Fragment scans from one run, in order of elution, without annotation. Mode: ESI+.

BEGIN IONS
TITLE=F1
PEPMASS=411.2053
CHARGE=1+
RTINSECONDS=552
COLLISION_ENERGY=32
62.9824 6
295.0922 12
298.0553 11
331.1616 17
349.1678 51
357.1729 18
366.1322 10
375.1819 34
393.1798 100
397.2009 15
END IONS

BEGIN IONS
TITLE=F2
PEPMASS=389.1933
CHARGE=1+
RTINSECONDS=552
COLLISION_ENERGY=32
371.1831 4
389.1933 100
END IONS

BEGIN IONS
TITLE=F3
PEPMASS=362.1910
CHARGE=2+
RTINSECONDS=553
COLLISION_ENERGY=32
90.5412 1
90.5540 1
318.1433 1
344.1208 1
362.1915 100
701.3911 12
702.3976 3
END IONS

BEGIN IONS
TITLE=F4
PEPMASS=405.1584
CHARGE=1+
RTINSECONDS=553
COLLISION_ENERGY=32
56.9650 5
263.0949 4
299.1268 4
303.1554 3
307.0814 3
317.1371 4
325.1455 4
335.1142 3
343.1591 13
361.1667 4
369.1333 6
373.1989 17
387.1456 26
405.1619 100
END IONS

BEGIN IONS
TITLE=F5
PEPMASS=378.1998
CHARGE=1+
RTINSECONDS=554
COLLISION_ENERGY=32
152.0317 2
154.0850 8
219.1084 3
247.1028 8
265.1161 26
280.1989 1
316.1732 1
360.2230 2
378.1957 100
END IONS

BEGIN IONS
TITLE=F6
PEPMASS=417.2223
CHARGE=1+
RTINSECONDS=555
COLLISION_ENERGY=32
355.1911 2
373.1970 1
399.2197 2
417.2227 100
END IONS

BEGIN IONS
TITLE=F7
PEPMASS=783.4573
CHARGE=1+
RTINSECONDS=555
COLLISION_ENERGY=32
313.1442 2
331.1578 10
339.1601 2
349.1690 22
357.1740 16
367.1804 3
375.1847 14
393.1949 31
411.2056 100
783.4520 3
END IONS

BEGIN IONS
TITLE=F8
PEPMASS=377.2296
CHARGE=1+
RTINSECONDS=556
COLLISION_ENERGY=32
315.1821 3
333.1960 5
341.2005 3
359.2137 5
377.2340 100
END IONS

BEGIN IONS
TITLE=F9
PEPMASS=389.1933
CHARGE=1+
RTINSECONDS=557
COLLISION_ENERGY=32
371.1830 5
389.1932 100
END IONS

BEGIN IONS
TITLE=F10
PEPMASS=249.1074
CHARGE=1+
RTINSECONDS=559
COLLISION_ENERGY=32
95.0856 3
185.0974 3
187.0723 3
188.9694 3
199.0719 5
205.0823 5
207.1177 4
217.0819 40
217.1267 4
220.9059 4
223.0928 6
231.1013 6
235.0923 100
249.1105 19
END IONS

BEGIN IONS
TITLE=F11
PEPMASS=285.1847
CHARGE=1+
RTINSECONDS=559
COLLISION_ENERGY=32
80.9483 11
84.9603 9
95.0856 7
131.0863 7
143.0858 9
157.1022 11
169.1007 6
183.1189 8
185.1329 7
217.0810 7
225.1664 11
249.1647 7
267.1769 14
285.1872 100
END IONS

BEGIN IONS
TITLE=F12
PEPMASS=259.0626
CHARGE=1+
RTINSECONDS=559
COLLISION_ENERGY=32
72.9370 5
117.0697 3
128.9629 3
131.0859 4
144.9576 3
145.1009 4
179.0157 5
199.1485 2
215.0338 2
225.0221 4
227.0354 20
241.1669 3
243.0313 9
245.0469 100
END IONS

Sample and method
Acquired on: Thermo Q Exactive HF-X Orbitrap
Preparation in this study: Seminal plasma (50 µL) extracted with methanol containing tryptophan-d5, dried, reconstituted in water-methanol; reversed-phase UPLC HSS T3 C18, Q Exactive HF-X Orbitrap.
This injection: run type: pooled QC; material: Seminal plasma; chromatography: Reversed phase; Acquity UPLC HSS T3 C18 (100 x 2.1mm, 1.8um)
Title: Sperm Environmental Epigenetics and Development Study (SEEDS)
